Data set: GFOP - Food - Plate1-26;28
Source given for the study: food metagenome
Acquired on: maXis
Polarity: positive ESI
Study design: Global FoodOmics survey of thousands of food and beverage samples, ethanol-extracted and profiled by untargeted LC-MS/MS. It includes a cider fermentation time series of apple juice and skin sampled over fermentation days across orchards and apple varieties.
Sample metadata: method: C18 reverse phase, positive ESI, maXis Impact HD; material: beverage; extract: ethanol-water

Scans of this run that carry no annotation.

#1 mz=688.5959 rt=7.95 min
peak	mass/charge	int [%]
1	105.0694	2
2	119.0874	3
3	149.1311	2
4	161.1355	5
5	173.1216	1
6	229.1445	3
7	270.3184	100
8	271.3210	14
9	335.2616	2
10	519.3003	2

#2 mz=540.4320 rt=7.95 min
peak	mass/charge	int [%]
1	102.0928	6
2	123.1172	20
3	195.0916	5
4	283.2661	29
5	284.2721	5
6	340.3246	100
7	341.3290	29
8	365.1063	5
9	366.3409	7
10	540.4304	20

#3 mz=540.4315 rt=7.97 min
peak	mass/charge	int [%]
1	102.0918	7
2	123.1183	17
3	184.0746	9
4	283.2655	28
5	340.3246	100
6	341.3276	22
7	365.1093	6
8	366.3401	7
9	483.2508	5
10	540.4302	23

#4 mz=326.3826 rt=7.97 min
peak	mass/charge	int [%]
1	186.2225	19
2	326.3817	100

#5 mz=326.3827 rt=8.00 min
peak	mass/charge	int [%]
1	184.2049	3
2	186.2231	15
3	187.2288	3
4	326.3822	100

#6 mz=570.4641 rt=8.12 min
peak	mass/charge	int [%]
1	89.0616	39
2	133.0864	100
3	134.0909	14
4	177.1150	41
5	221.1407	11
6	327.2061	8
7	371.2304	58
8	372.2332	10

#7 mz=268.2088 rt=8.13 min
peak	mass/charge	int [%]
1	130.0668	13
2	167.0741	8
3	168.0818	16
4	170.0991	12
5	180.0827	9
6	182.0981	100
7	183.1039	22
8	196.1136	34
9	197.1203	8
10	268.2093	74

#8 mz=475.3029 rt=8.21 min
peak	mass/charge	int [%]
1	251.0494	83
2	252.0534	14
3	269.0599	2
4	307.1125	100
5	308.1162	18
6	309.1185	2
7	363.1760	90
8	364.1790	20
9	419.2404	11
10	420.2406	3

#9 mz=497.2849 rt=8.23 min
peak	mass/charge	int [%]
1	184.0767	2
2	309.1235	2
3	364.1887	2
4	365.1844	2
5	385.1543	1
6	441.2214	23
7	442.2252	9
8	494.5732	5
9	497.2844	100

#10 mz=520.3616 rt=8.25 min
peak	mass/charge	int [%]
1	251.0484	25
2	307.1112	35
3	308.1120	12
4	363.1783	100
5	364.1792	27
6	419.2430	25
7	420.2454	12
8	475.3040	15

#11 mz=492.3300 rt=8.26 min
peak	mass/charge	int [%]
1	109.1017	6
2	251.0499	30
3	307.1127	62
4	308.1164	12
5	363.1755	100
6	364.1790	21
7	419.2401	32
8	420.2451	10
9	441.2198	5
10	475.2993	6

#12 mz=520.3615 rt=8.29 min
peak	mass/charge	int [%]
1	251.0547	22
2	307.1131	36
3	308.1171	14
4	363.1759	100
5	364.1812	38
6	419.2473	24
7	420.2484	11

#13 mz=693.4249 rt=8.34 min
peak	mass/charge	int [%]
1	365.1086	6
2	413.1779	11
3	414.1824	4
4	521.3173	9
5	693.4257	100

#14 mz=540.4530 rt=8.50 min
peak	mass/charge	int [%]
1	89.0604	52
2	133.0877	100
3	134.0855	11
4	177.1095	21
5	195.0945	11
6	203.0585	10
7	327.2039	71
8	328.2062	18
9	365.1073	20

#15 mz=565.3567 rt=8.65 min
peak	mass/charge	int [%]
1	109.1024	33
2	123.1180	15
3	155.0111	12
4	173.1190	14
5	229.1455	12
6	311.2976	23
7	313.2755	18
8	368.3558	100
9	467.3788	92
10	468.3819	33

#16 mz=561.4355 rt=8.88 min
peak	mass/charge	int [%]
1	87.0566	2
2	133.0633	7
3	165.0548	2
4	165.0921	100
5	166.0957	12
6	205.1243	2
7	397.3741	3
8	429.3805	3
9	517.3303	13
10	518.3292	3

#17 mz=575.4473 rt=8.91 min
peak	mass/charge	int [%]
1	84.0458	3
2	130.0510	73
3	131.0541	6
4	147.0773	100
5	148.0788	5
6	165.0922	85
7	166.0964	8
8	205.1192	2
9	301.2169	3
10	428.3663	2

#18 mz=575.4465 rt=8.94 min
peak	mass/charge	int [%]
1	130.0504	45
2	131.0541	8
3	145.1015	4
4	147.0771	99
5	148.0794	12
6	165.0909	100
7	166.0938	7
8	428.3604	4

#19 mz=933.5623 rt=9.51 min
peak	mass/charge	int [%]
1	313.2760	4
2	335.2630	2
3	337.2661	2
4	365.1077	2
5	589.4822	3
6	653.3152	3
7	655.3364	2
8	681.3533	2
9	931.6116	2
10	933.5628	100

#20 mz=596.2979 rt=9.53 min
peak	mass/charge	int [%]
1	104.1082	1
2	109.1008	2
3	184.0742	5
4	497.2843	4
5	498.2746	2
6	594.4560	1
7	596.2964	100

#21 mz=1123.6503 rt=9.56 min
peak	mass/charge	int [%]
1	163.0593	2
2	335.2590	3
3	337.2779	3
4	338.2820	2
5	615.4862	1
6	616.5025	3
7	845.4109	1
8	959.5780	2
9	960.5814	1
10	1123.6470	100

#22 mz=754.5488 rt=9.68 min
peak	mass/charge	int [%]
1	184.0743	22
2	261.2227	1
3	337.2756	1
4	353.2714	1
5	491.3737	2
6	597.4946	2
7	598.4940	1
8	615.5025	7
9	616.5071	2
10	754.5486	100

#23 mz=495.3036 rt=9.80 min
peak	mass/charge	int [%]
1	494.5706	21
2	495.1949	2
3	495.3036	100
4	495.5731	9

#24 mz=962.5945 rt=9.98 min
peak	mass/charge	int [%]
1	335.2592	3
2	681.3438	7
3	683.3679	5
4	736.5329	2
5	962.5972	100

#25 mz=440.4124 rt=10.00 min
peak	mass/charge	int [%]
1	139.1131	6
2	324.3289	19
3	325.3358	4
4	353.3395	4
5	406.4018	9
6	407.4155	4
7	438.5072	100

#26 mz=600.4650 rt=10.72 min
peak	mass/charge	int [%]
1	220.1697	21
2	318.2077	17
3	388.2886	13
4	458.4035	18
5	484.3806	21
6	485.3824	12
7	538.4261	12
8	556.4382	48
9	557.4403	20
10	600.4639	100

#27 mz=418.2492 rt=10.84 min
peak	mass/charge	int [%]
1	122.0716	6
2	123.0804	5
3	135.0823	4
4	150.0678	49
5	151.0745	100
6	152.0806	14
7	177.0900	5
8	191.1068	31
9	192.1106	7
10	416.3683	45

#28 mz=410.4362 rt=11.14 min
peak	mass/charge	int [%]
1	97.0663	5
2	109.0668	3
3	135.1116	3
4	156.1406	3
5	158.1566	4
6	186.1823	3
7	408.4181	16
8	410.4384	100

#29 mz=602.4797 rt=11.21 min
peak	mass/charge	int [%]
1	140.0707	6
2	168.0657	10
3	195.1757	7
4	265.2520	6
5	318.2032	9
6	390.2987	13
7	406.3359	11
8	558.4510	26
9	559.4556	12
10	602.4788	100

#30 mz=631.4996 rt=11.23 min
peak	mass/charge	int [%]
1	418.2530	16
2	474.3147	100
3	475.3219	29
4	476.3232	4
5	530.3806	84
6	531.3789	27
7	532.3785	5
8	586.4388	63
9	587.4399	33
10	588.4446	5

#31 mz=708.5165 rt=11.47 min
peak	mass/charge	int [%]
1	439.2063	30
2	495.2691	67
3	496.2711	30
4	551.3310	100
5	552.3339	49
6	607.3951	82
7	608.3943	35
8	609.4034	12
9	663.4601	26
10	664.4607	11

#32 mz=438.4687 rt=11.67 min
peak	mass/charge	int [%]
1	200.2016	6
2	438.4695	100

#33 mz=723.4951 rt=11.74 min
peak	mass/charge	int [%]
1	495.2673	71
2	496.2713	21
3	551.3306	96
4	552.3329	34
5	607.3942	100
6	608.3973	38
7	663.4566	89
8	664.4614	34
9	685.4390	84
10	686.4425	22

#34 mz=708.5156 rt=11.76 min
peak	mass/charge	int [%]
1	439.2063	11
2	495.2688	73
3	496.2732	25
4	551.3314	93
5	552.3354	36
6	607.3938	100
7	608.3976	43
8	663.4573	89
9	664.4601	42
10	665.4656	11

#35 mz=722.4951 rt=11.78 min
peak	mass/charge	int [%]
1	495.2690	68
2	496.2715	21
3	551.3312	89
4	552.3350	33
5	607.3939	100
6	608.3977	42
7	663.4567	78
8	664.4600	36
9	685.4399	69
10	686.4434	20

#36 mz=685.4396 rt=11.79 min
peak	mass/charge	int [%]
1	609.4022	1
2	685.4399	100

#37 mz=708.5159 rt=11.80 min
peak	mass/charge	int [%]
1	439.2053	9
2	495.2691	65
3	496.2727	17
4	551.3323	87
5	552.3347	36
6	607.3944	100
7	608.3993	47
8	663.4576	92
9	664.4611	51
10	665.4639	10

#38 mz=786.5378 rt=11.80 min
peak	mass/charge	int [%]
1	123.0915	17
2	124.0871	100
3	125.0830	26
4	495.2686	16
5	551.3333	26
6	552.3369	9
7	607.3937	29
8	608.3990	15
9	663.4581	30
10	664.4577	13

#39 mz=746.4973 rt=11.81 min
peak	mass/charge	int [%]
1	495.2691	63
2	496.2741	24
3	551.3331	86
4	552.3343	32
5	607.3956	100
6	608.3974	39
7	609.4015	10
8	663.4572	90
9	664.4619	40
10	665.4656	11

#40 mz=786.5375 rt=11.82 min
peak	mass/charge	int [%]
1	123.0913	17
2	124.0868	100
3	125.0838	28
4	495.2681	17
5	551.3305	24
6	552.3329	8
7	607.3941	24
8	608.3969	10
9	663.4581	22
10	664.4589	8

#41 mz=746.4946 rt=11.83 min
peak	mass/charge	int [%]
1	495.2688	76
2	496.2731	22
3	551.3303	94
4	552.3336	37
5	607.3952	100
6	608.3975	42
7	609.4044	10
8	663.4576	80
9	664.4585	37
10	665.4681	13

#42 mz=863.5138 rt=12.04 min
peak	mass/charge	int [%]
1	546.2702	3
2	591.2611	59
3	592.2631	23
4	593.2659	6
5	863.5161	100

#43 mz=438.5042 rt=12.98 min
peak	mass/charge	int [%]
1	436.4898	5
2	438.5042	100

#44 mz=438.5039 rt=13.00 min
peak	mass/charge	int [%]
1	437.2378	5
2	438.5030	100
